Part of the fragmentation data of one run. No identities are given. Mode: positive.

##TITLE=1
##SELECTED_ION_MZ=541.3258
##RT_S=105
# ProductMz I(rel)
104.1084 0.08
184.0741 0.06
281.2479 0.07
321.2088 0.05
339.2859 0.04
457.2071 0.05
488.4268 0.04
504.3461 0.09
505.4202 0.09
506.4278 0.07
511.7947 0.06
523.4376 0.29
524.4230 0.04
541.3295 1.00

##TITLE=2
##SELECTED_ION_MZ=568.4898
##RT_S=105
# ProductMz I(rel)
100.1120 0.08
184.0724 0.34
509.2672 0.06
510.3549 1.00
568.4938 0.24

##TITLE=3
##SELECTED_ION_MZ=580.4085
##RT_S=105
# ProductMz I(rel)
184.0728 0.10
504.3438 0.07
522.3560 1.00
580.4103 0.16

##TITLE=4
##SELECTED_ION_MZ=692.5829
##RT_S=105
# ProductMz I(rel)
100.1130 0.12
184.0736 0.04
522.3387 0.01
522.3684 0.01
544.3516 0.01
552.3069 0.01
557.4571 0.02
575.4594 0.03
593.4872 0.02
632.4290 0.02
634.4053 0.04
674.3987 0.01
674.4372 0.01
692.5774 1.00

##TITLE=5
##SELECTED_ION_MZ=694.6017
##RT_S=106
# ProductMz I(rel)
100.1133 0.10
184.0749 0.06
515.3887 0.02
559.4576 0.02
577.4764 0.12
579.5356 0.30
595.3804 0.02
595.4741 0.02
636.3901 0.14
676.4329 0.02
694.5941 1.00

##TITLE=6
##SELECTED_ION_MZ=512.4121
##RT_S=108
# ProductMz I(rel)
89.0598 0.04
124.9996 0.06
133.0842 0.05
184.0720 1.00
185.0757 0.49
186.0776 0.41
327.2022 0.23
431.3916 0.09
441.3703 0.19
459.3804 0.18
477.3935 0.48
494.3502 0.23
495.4018 0.90
512.4167 0.75

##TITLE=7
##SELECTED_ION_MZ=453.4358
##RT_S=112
# ProductMz I(rel)
83.0872 0.12
85.0319 0.10
100.1128 1.00
239.1540 0.10
267.1751 0.06
319.2042 0.08
319.2853 0.07
336.3267 0.57
354.2166 0.06
390.3480 0.13
400.3370 0.07
418.3396 0.17
435.3493 0.13
436.3614 0.24

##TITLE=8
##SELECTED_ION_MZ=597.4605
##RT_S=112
# ProductMz I(rel)
184.0728 0.10
510.3553 1.00
597.4548 0.34

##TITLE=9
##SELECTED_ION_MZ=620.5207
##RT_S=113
# ProductMz I(rel)
100.1127 0.20
184.0728 0.91
503.4120 0.09
521.4097 0.06
560.3088 0.05
560.3686 0.04
620.5228 1.00

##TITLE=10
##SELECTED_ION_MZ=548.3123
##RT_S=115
# ProductMz I(rel)
86.0976 0.01
100.1124 0.02
104.1081 0.08
124.9991 0.01
184.0730 0.19
407.3175 0.02
489.2367 0.22
530.3624 0.10
548.3143 1.00

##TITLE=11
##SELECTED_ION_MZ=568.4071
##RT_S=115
# ProductMz I(rel)
184.0723 0.12
492.3449 0.06
510.3548 1.00
568.4075 0.14

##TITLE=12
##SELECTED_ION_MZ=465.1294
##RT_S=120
# ProductMz I(rel)
207.0309 0.45
209.0345 0.36
223.0650 0.65
225.0578 0.35
281.0480 0.37
282.0453 0.36
283.0455 1.00
299.0778 0.61
357.0736 0.37
357.0853 0.43
373.1093 0.57
405.2548 0.36
412.3297 0.43
448.3503 0.59

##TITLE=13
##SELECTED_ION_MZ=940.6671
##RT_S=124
# ProductMz I(rel)
473.2667 0.05
530.3621 0.06
531.3641 0.05
532.3367 1.00
589.4381 0.04
940.6575 0.72

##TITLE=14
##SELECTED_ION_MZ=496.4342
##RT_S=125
# ProductMz I(rel)
88.0769 0.10
88.1131 0.26
100.1122 0.04
104.1074 0.23
124.9991 0.06
184.0732 1.00
283.1734 0.11
313.2707 0.06
478.3289 0.38
479.3934 0.08

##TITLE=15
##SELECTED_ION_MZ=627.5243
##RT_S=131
# ProductMz I(rel)
59.0634 0.10
100.1134 0.02
277.2046 0.02
311.2020 0.03
567.3944 0.11
569.4239 0.03
574.4575 0.02
574.4808 0.02
591.3977 0.10
592.4533 0.05
592.4860 0.05
609.4267 0.03
610.4581 0.04
627.5234 1.00

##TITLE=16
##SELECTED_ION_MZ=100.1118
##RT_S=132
# ProductMz I(rel)
53.0422 0.05
55.0580 1.00
83.0877 0.66
100.1144 0.50

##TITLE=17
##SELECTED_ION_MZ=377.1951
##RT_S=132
# ProductMz I(rel)
81.0720 0.01
95.0844 0.01
101.1108 0.02
195.1263 0.01
196.9154 0.02
256.9658 0.25
294.1557 0.04
295.1929 0.17
304.9027 0.02
317.1880 0.15
319.2008 0.01
336.2210 0.04
342.3301 0.01
377.1980 1.00

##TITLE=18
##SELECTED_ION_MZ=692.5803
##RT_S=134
# ProductMz I(rel)
100.1134 0.12
184.0731 0.02
279.2303 0.02
378.3336 0.01
557.4604 0.01
572.4080 0.01
575.4669 0.04
593.4689 0.03
612.4940 0.01
632.4214 0.02
632.4773 0.02
634.4420 0.02
656.4247 0.01
692.5814 1.00

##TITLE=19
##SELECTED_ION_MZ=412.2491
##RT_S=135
# ProductMz I(rel)
55.0562 0.04
83.0902 0.04
100.1123 0.96
295.1883 0.10
310.1719 0.11
311.1721 0.17
325.2856 0.05
352.1983 0.06
377.3429 0.04
412.2466 1.00

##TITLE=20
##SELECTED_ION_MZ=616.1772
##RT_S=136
# ProductMz I(rel)
498.1399 0.01
557.1664 0.11
616.1739 1.00

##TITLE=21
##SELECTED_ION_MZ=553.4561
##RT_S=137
# ProductMz I(rel)
59.0636 0.20
100.1107 0.03
296.1973 0.01
449.2505 0.05
450.2617 0.02
454.3460 0.03
493.3173 0.05
495.3272 0.07
536.4387 0.09
553.4575 1.00

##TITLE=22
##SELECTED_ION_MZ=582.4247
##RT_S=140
# ProductMz I(rel)
184.0732 0.11
506.3573 0.07
524.3700 1.00
582.4232 0.14

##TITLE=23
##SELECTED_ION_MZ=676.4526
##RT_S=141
# ProductMz I(rel)
184.0730 0.21
616.1761 0.90
676.4506 1.00

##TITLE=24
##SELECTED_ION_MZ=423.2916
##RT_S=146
# ProductMz I(rel)
282.1641 0.15
321.2111 0.31
322.2137 1.00
363.2416 0.05
382.2332 0.10
405.3720 0.05
423.2925 0.33

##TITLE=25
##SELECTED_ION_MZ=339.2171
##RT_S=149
# ProductMz I(rel)
98.9757 0.04
100.1127 0.07
102.1289 0.05
158.9971 0.07
219.0197 0.07
256.1285 0.05
297.1946 0.06
321.2108 1.00
321.2806 0.05

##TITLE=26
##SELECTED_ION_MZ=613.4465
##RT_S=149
# ProductMz I(rel)
279.2325 0.14
280.2356 0.14
297.2434 0.07
298.2444 0.06
315.2544 0.07
316.2575 0.06
392.3611 0.08
406.3770 0.09
435.3482 0.05
436.3492 0.13
542.4677 0.05
560.4753 0.42
578.4863 1.00
596.4963 0.62

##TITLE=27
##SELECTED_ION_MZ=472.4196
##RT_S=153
# ProductMz I(rel)
60.0868 0.05
83.0875 0.46
88.0770 0.32
88.1140 0.56
100.1125 1.00
100.1207 0.13
389.1946 0.40
413.2625 0.62
413.2878 0.41
419.3758 0.41
437.3589 0.56
455.4078 0.57

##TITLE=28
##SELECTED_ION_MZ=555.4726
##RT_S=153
# ProductMz I(rel)
59.0625 0.16
100.1111 0.02
100.1211 0.02
217.1920 0.02
391.2438 0.03
453.3663 0.03
493.3274 0.02
495.1819 0.06
495.3295 0.05
497.2752 0.12
497.3450 0.03
537.4139 0.02
538.4194 0.10
555.4698 1.00

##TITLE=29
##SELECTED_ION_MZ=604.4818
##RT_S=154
# ProductMz I(rel)
100.1113 0.18
321.2057 1.00
322.2119 0.96
337.2368 0.07
482.2119 0.08
505.2746 0.08
505.3593 0.17
544.2180 0.06
544.3893 0.11
546.3491 0.26
569.4130 0.09
586.4454 0.09
587.3584 0.09
587.4525 0.07

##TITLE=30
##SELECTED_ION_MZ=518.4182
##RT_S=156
# ProductMz I(rel)
100.1119 0.25
131.0960 0.05
279.2308 0.04
381.3675 0.11
435.3246 0.08
455.3656 0.04
459.2370 0.04
459.2567 0.13
461.2667 0.04
465.3792 0.05
483.3775 0.10
501.3842 0.26
501.4054 0.27
518.4118 1.00

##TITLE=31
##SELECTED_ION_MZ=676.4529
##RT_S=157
# ProductMz I(rel)
184.0730 0.09
616.1740 1.00
676.4502 0.54

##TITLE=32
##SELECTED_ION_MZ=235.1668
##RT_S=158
# ProductMz I(rel)
57.0732 0.10
67.0587 0.01
83.0914 0.01
88.0747 0.01
100.1100 0.13
111.0515 0.05
112.0431 0.02
134.0349 0.02
151.0583 0.06
156.0739 0.02
157.0133 0.01
179.1080 0.27
218.1013 0.03
235.1700 1.00

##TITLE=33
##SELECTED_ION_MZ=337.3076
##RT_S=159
# ProductMz I(rel)
59.0642 0.03
84.0824 0.10
100.1118 0.07
195.1420 0.04
236.1115 0.06
236.1425 0.09
238.1465 0.04
253.1555 0.05
254.1483 0.08
254.1606 0.04
254.1936 0.04
295.1944 0.05
320.1730 0.03
337.3056 1.00

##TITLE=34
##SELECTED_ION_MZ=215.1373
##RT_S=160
# ProductMz I(rel)
85.0408 0.09
89.0349 0.13
113.0399 0.10
113.9507 0.82
114.0389 0.21
127.0890 0.10
131.0818 0.27
131.9637 0.19
154.9771 1.00
155.0817 0.10
155.1142 0.12
155.9979 0.08
173.1289 0.43
198.1282 0.10

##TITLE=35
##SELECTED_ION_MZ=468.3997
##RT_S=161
# ProductMz I(rel)
88.1133 0.03
100.1125 0.09
133.0842 0.07
177.1124 0.04
283.1731 0.31
347.2251 0.04
348.2278 0.14
391.3518 0.04
397.3473 0.11
405.3729 0.43
415.3561 0.53
433.3672 0.70
451.3710 0.35
468.3938 1.00

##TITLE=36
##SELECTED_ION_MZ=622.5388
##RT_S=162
# ProductMz I(rel)
83.0877 0.01
100.1120 0.19
165.0923 0.04
184.0735 0.25
429.3743 0.02
481.3483 0.05
505.4090 0.02
505.4292 0.01
559.4649 0.03
562.3890 0.02
587.4495 0.03
587.4935 0.01
605.4700 0.02
622.5356 1.00

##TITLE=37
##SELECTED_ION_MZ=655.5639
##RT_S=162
# ProductMz I(rel)
59.0626 0.10
375.1777 0.01
526.1775 0.01
582.2465 0.03
597.4372 0.01
619.4246 0.01
638.3090 0.08
655.5596 1.00

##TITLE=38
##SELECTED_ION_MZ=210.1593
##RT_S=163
# ProductMz I(rel)
59.0512 0.11
59.0576 0.06
109.0402 0.03
126.0682 0.60
150.0906 0.09
151.0879 0.12
168.0838 0.13
168.1098 0.52
192.1103 0.14
210.1572 1.00

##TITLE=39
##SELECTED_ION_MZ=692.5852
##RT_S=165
# ProductMz I(rel)
100.1126 0.11
184.0709 0.10
421.3637 0.01
575.4589 0.03
577.5175 0.03
593.4749 0.12
632.2315 0.01
632.4097 0.05
632.4409 0.01
633.4352 0.01
634.4479 0.01
656.4102 0.02
675.5091 0.01
692.5802 1.00

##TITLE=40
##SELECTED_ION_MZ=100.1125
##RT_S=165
# ProductMz I(rel)
55.0578 1.00
83.0877 0.70
100.1144 0.56

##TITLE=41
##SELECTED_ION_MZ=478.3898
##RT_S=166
# ProductMz I(rel)
88.0753 0.11
88.1136 0.56
100.1118 0.02
346.3097 0.09
415.3463 0.04
418.1816 0.02
443.3498 0.08
478.3841 1.00

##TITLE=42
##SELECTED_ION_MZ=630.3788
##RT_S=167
# ProductMz I(rel)
100.1133 0.08
119.0863 0.06
307.1085 0.04
355.0627 0.02
411.1774 0.04
526.2745 0.05
531.2617 0.12
531.2859 0.14
567.3961 0.04
570.2945 0.01
570.3855 0.04
613.4979 0.04
630.3763 1.00

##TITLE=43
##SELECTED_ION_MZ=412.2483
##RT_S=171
# ProductMz I(rel)
83.0890 0.08
88.1116 0.06
100.1133 1.00
325.2870 0.07
377.3380 0.10
395.3485 0.05
412.2475 0.89

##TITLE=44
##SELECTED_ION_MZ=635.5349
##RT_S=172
# ProductMz I(rel)
59.0632 0.15
337.2030 0.05
353.1939 0.06
355.2159 0.47
373.2201 0.02
517.4351 0.02
548.3251 0.05
575.3629 0.03
617.4157 0.02
635.5331 1.00

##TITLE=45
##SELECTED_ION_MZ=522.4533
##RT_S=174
# ProductMz I(rel)
100.1134 0.10
133.1011 0.06
184.0736 0.24
240.2246 0.08
363.2872 0.05
371.2891 0.06
375.2968 0.04
435.2653 0.08
451.3916 0.11
469.3988 0.50
487.4115 0.56
504.4078 0.13
505.4221 1.00
522.4519 0.61

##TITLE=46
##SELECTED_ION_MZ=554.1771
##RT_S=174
# ProductMz I(rel)
207.0321 0.10
223.0632 0.27
266.9987 0.21
281.0505 0.21
297.0826 0.07
341.0194 0.04
355.0706 0.73
371.1010 1.00
519.1412 0.06
537.1477 0.10
554.1748 0.29

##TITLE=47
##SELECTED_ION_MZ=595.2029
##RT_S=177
# ProductMz I(rel)
59.0624 0.23
279.2426 0.01
392.3626 0.04
406.3775 0.02
437.3810 0.01
496.4249 0.01
496.4548 0.02
535.3418 0.01
542.4549 0.02
560.4730 0.22
577.4810 0.05
578.4811 0.07
593.5027 0.01
595.2059 1.00

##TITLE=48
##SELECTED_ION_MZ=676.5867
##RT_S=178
# ProductMz I(rel)
100.1127 0.17
184.0725 0.04
557.1677 0.02
559.4821 0.03
577.4742 0.02
616.1794 0.36
616.4254 0.04
617.1709 0.05
640.4537 0.02
676.5853 1.00

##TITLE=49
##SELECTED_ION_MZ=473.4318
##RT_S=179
# ProductMz I(rel)
88.0765 0.47
88.1133 1.00
244.1892 0.04
473.4296 0.77

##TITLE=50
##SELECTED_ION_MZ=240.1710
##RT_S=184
# ProductMz I(rel)
84.0806 0.09
85.0407 0.44
127.0866 1.00
139.0832 0.05
149.0244 0.07
180.9784 0.07
195.1196 0.05
198.0897 0.09
198.1219 0.13
198.1561 0.06
223.1136 0.09
240.1684 0.42

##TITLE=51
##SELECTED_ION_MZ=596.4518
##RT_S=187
# ProductMz I(rel)
100.1132 0.12
403.3551 0.11
497.2733 0.08
497.2899 0.04
525.4635 0.05
543.4799 0.18
561.4882 1.00
579.3680 0.04
579.4921 0.37

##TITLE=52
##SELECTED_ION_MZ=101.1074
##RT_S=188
# ProductMz I(rel)
55.0574 0.60
56.0601 0.97
59.0627 0.64
83.0855 0.10
84.0896 1.00

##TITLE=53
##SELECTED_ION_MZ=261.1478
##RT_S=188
# ProductMz I(rel)
98.9779 1.00
99.9775 0.23
99.9866 0.08
140.0002 0.08
141.0070 0.10
141.0226 0.16
141.0442 0.20
159.0000 0.47
159.0289 0.17
160.0365 0.48
177.0701 0.07
200.0570 0.08
201.0608 0.12
219.1222 0.08

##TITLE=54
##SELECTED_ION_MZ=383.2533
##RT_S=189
# ProductMz I(rel)
309.2096 0.04
323.2249 1.00
383.2537 0.52

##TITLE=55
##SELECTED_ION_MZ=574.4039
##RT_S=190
# ProductMz I(rel)
83.0867 0.10
100.1132 0.52
277.2130 0.10
400.9831 0.17
459.3386 0.09
462.9999 0.26
479.0257 0.30
514.3057 0.12
515.3041 0.60
515.3234 0.54
521.4457 0.35
539.4480 0.29
556.4458 0.10
557.4522 1.00

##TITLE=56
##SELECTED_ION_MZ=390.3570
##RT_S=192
# ProductMz I(rel)
100.1128 0.26
233.1328 0.04
305.1567 0.08
307.1694 0.08
307.1929 0.13
330.2490 1.00
349.0565 0.09
355.2120 0.05
355.2797 0.41
373.3180 0.14
390.3566 0.69

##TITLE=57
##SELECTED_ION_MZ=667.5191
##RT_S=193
# ProductMz I(rel)
100.1090 0.01
309.2090 0.18
323.2255 0.18
383.2481 0.06
568.4728 0.02
607.3524 0.01
607.4949 0.13
667.5175 1.00

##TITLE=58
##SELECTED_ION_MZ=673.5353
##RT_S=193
# ProductMz I(rel)
100.1140 0.04
329.2432 1.00
367.2890 0.14
389.2616 0.07
574.4034 0.36
613.3341 0.04
613.4092 0.06
613.4966 0.14
673.5325 0.78

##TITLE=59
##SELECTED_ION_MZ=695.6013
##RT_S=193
# ProductMz I(rel)
350.3046 0.13
351.3087 1.00
580.5418 0.37
596.5123 0.08
635.4579 0.19
657.4437 0.05
695.6013 0.78

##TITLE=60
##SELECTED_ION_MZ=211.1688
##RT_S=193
# ProductMz I(rel)
81.0684 0.12
83.0829 0.08
88.1136 0.36
95.0839 0.08
110.0308 0.36
126.0708 0.34
127.0517 0.36
169.0650 0.17
169.1100 1.00
175.1501 0.23
193.1494 0.18
194.1521 0.12

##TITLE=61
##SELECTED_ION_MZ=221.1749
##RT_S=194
# ProductMz I(rel)
62.9847 0.09
69.0718 0.09
82.9971 0.41
101.0090 0.91
137.0955 0.53
161.0942 1.00
188.1112 0.62
193.1553 0.47
206.1068 0.65

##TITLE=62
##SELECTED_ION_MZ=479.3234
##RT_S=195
# ProductMz I(rel)
59.0630 0.20
88.0760 0.18
88.1133 1.00
89.0806 0.04
89.1167 0.21
443.3782 0.18
461.3907 0.23

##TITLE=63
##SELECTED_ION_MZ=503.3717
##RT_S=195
# ProductMz I(rel)
118.0867 0.02
118.1243 0.02
309.2098 0.10
323.2295 0.36
383.2412 0.08
383.2622 0.04
383.2808 0.05
443.2723 0.19
443.2976 0.02
443.3169 0.02
443.3511 0.03
467.3864 0.03
485.3597 0.03
503.3707 1.00

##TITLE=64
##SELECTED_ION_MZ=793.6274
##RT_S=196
# ProductMz I(rel)
220.1658 0.06
221.1753 0.42
249.1666 0.06
250.1764 0.39
266.1720 0.25
334.3178 0.08
362.2975 0.17
391.2883 0.06
408.3083 1.00
793.6253 0.91

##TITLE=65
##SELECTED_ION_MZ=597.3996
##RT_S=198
# ProductMz I(rel)
100.1130 0.09
165.0904 0.43
281.2499 0.19
317.2733 0.07
319.2265 0.17
429.3723 0.27
526.4700 0.05
544.4809 0.22
553.2357 0.07
561.4791 0.13
562.4897 1.00
579.4920 0.18
580.4937 0.51
597.3928 0.20

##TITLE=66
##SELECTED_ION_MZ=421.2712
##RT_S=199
# ProductMz I(rel)
88.1144 0.03
112.9993 0.16
169.0247 0.58
198.9606 0.05
253.2472 0.04
256.9735 0.03
256.9974 0.11
314.0042 0.07
322.3137 0.07
326.0474 0.04
338.1726 0.03
338.1979 0.04
403.3635 0.04
421.2704 1.00

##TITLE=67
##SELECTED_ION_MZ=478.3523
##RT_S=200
# ProductMz I(rel)
88.0765 0.18
88.1133 1.00
442.3676 0.04
460.3786 0.08

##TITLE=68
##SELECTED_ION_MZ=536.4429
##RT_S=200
# ProductMz I(rel)
59.0628 0.05
100.1125 0.06
281.0482 0.06
419.3478 0.15
437.2435 0.05
442.3635 0.08
460.3787 0.32
476.2905 0.06
478.3897 0.75
501.4629 0.04
503.1010 0.03
536.4385 1.00

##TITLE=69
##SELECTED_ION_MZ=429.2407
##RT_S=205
# ProductMz I(rel)
59.0636 0.04
59.0723 0.01
88.1125 0.07
89.1148 0.02
101.1173 0.01
102.1302 0.03
128.9526 0.02
147.0673 0.06
165.0870 0.08
412.3414 0.12
429.2406 1.00

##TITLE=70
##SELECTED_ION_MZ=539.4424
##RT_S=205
# ProductMz I(rel)
59.0649 1.00
88.1106 0.12
95.0825 0.16
100.1136 0.49
101.1131 0.25
105.0269 0.42
149.0194 0.20
149.1081 0.10
381.2950 0.64
440.3419 0.35
476.3666 0.81
495.2994 0.55
504.4172 0.93
521.4456 0.85

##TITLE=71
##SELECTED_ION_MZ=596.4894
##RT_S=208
# ProductMz I(rel)
100.1122 0.15
525.4654 0.10
543.4762 0.28
561.4857 0.82
579.4957 0.37
596.4895 1.00

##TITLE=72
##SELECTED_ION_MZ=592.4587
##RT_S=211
# ProductMz I(rel)
83.0867 0.01
100.1129 0.17
184.0732 0.02
277.2167 0.04
279.2316 0.08
403.3575 0.02
459.3379 0.01
521.4348 0.02
534.3460 0.02
539.4460 0.04
557.4547 0.17
574.4197 0.01
575.4654 0.17
592.4552 1.00

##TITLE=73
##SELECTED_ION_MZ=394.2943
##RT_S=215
# ProductMz I(rel)
127.0824 0.09
149.0255 0.26
150.0256 0.35
151.0264 0.44
152.0320 0.15
169.0370 0.11
195.1217 0.37
229.9284 0.13
281.1673 0.10
295.0899 0.16
335.2015 0.11
377.2484 0.26
377.3344 0.34
394.2954 1.00

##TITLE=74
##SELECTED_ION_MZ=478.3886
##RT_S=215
# ProductMz I(rel)
88.0765 0.16
88.1133 1.00
478.3846 0.75

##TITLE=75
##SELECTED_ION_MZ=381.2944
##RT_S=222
# ProductMz I(rel)
84.0856 0.05
100.1131 0.06
102.1256 0.05
172.9481 0.09
195.1181 0.03
211.1155 0.06
255.1221 0.05
256.0879 0.05
260.9692 0.09
280.1294 0.08
282.1383 0.04
298.1713 0.05
349.3151 0.10
381.2982 1.00

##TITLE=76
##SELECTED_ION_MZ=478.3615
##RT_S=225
# ProductMz I(rel)
88.0757 0.16
88.1126 1.00

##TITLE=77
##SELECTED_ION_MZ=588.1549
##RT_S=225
# ProductMz I(rel)
135.0622 0.41
326.9660 0.51
388.9840 0.25
403.0340 0.20
415.0370 0.26
465.0391 0.14
465.0566 0.09
477.0492 1.00
481.0708 0.07
481.0932 0.12
493.0395 0.07
493.0871 0.12
571.1371 0.07
588.1559 0.42

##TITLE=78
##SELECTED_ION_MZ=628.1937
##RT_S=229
# ProductMz I(rel)
207.0323 0.07
223.0636 0.27
266.9998 0.20
281.0520 0.21
297.0818 0.10
341.0191 0.19
355.0707 0.90
371.1020 1.00
429.0896 0.17
445.1208 0.29
593.1557 0.09
611.1684 0.06
628.1946 0.60

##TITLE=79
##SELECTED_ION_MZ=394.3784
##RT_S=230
# ProductMz I(rel)
59.0640 0.77
100.1142 0.18
149.0247 0.71
150.0271 0.79
151.0278 1.00
152.0302 0.35
168.0382 0.12
169.0367 0.18
195.1249 0.42
281.1606 0.09
282.1747 0.09
293.1596 0.13
311.1735 0.18
377.3253 0.35

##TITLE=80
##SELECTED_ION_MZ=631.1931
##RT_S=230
# ProductMz I(rel)
223.0633 0.12
224.0642 0.09
355.0701 0.13
356.0712 0.29
357.0677 0.37
358.0687 0.39
371.1016 0.14
372.1012 0.34
373.0995 0.44
374.1001 0.46
432.0894 0.09
448.1184 0.18
596.1592 0.10
631.1939 1.00

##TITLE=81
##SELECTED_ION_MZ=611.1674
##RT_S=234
# ProductMz I(rel)
207.0248 0.05
223.0639 0.22
267.0010 0.19
281.0486 0.13
341.0227 0.24
355.0705 1.00
356.0634 0.06
356.0819 0.14
371.1036 0.90
429.0949 0.20
445.1218 0.22
488.8518 0.04
578.1289 0.05

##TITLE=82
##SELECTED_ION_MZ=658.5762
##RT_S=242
# ProductMz I(rel)
83.0866 0.03
100.1132 0.37
268.1332 0.03
318.1817 0.02
385.2363 0.03
455.2326 0.02
473.2560 0.06
597.4208 0.05
598.4229 0.38
600.4419 0.02
620.4039 0.05
658.5712 1.00

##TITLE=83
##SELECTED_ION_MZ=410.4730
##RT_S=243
# ProductMz I(rel)
71.0889 0.02
88.1127 0.02
149.0243 0.26
150.0260 0.26
151.0280 0.14
167.0326 0.03
168.0400 0.03
169.0392 0.03
214.2525 0.03
242.2847 0.03
281.1631 0.04
393.2912 0.42
393.3212 0.02
410.4723 1.00

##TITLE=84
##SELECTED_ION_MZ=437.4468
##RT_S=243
# ProductMz I(rel)
88.1132 0.18
100.1103 0.05
113.1314 0.04
149.0235 0.65
150.0281 0.30
167.0323 0.14
168.0364 0.06
279.1586 0.09
280.1624 0.09
338.3385 0.05
350.3400 0.25
391.2847 0.13
392.2892 1.00
437.4487 0.15

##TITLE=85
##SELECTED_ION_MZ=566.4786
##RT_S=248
# ProductMz I(rel)
88.0763 0.01
88.1129 0.27
307.2289 0.01
321.2436 0.01
369.3515 0.31
391.3208 0.01
419.3533 0.06
461.3640 0.04
479.3733 0.26
566.4738 1.00

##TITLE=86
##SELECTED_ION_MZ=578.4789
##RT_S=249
# ProductMz I(rel)
100.1122 0.07
293.2114 0.04
335.2576 0.04
391.3228 0.04
419.3525 0.17
461.3635 0.11
479.3734 0.98
525.4650 0.05
543.4758 0.14
561.4880 0.52
578.4793 1.00

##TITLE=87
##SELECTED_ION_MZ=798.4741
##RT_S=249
# ProductMz I(rel)
149.0229 0.18
167.0329 0.06
184.0728 0.05
279.1617 0.06
391.2844 0.91
699.3745 0.08
780.5536 0.07
798.4771 1.00

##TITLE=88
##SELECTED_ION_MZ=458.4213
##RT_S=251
# ProductMz I(rel)
88.0777 0.21
88.1133 1.00
100.1140 0.05
349.3055 0.04
397.2875 0.04
398.3014 0.18
405.3604 0.06
423.4164 0.08
440.3700 0.05
441.4007 0.10
458.4180 0.95

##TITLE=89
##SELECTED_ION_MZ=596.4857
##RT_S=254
# ProductMz I(rel)
100.1135 0.14
263.2392 0.03
281.2501 0.03
417.3715 0.03
419.3504 0.27
461.3616 0.05
497.4712 0.05
515.4806 0.11
525.4662 0.09
543.4760 0.31
561.4864 0.43
578.4893 0.04
579.4985 0.31
596.4922 1.00

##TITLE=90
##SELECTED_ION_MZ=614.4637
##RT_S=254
# ProductMz I(rel)
88.1106 0.01
100.1125 0.10
281.2477 0.04
317.2801 0.02
329.2342 0.01
429.2298 0.04
489.0641 0.02
563.3365 0.01
579.5059 0.03
596.3820 0.01
597.4148 0.01
597.4504 0.01
597.4996 0.04
614.4589 1.00

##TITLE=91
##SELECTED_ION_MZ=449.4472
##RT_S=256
# ProductMz I(rel)
59.0632 1.00
282.2792 0.10
350.3412 0.34

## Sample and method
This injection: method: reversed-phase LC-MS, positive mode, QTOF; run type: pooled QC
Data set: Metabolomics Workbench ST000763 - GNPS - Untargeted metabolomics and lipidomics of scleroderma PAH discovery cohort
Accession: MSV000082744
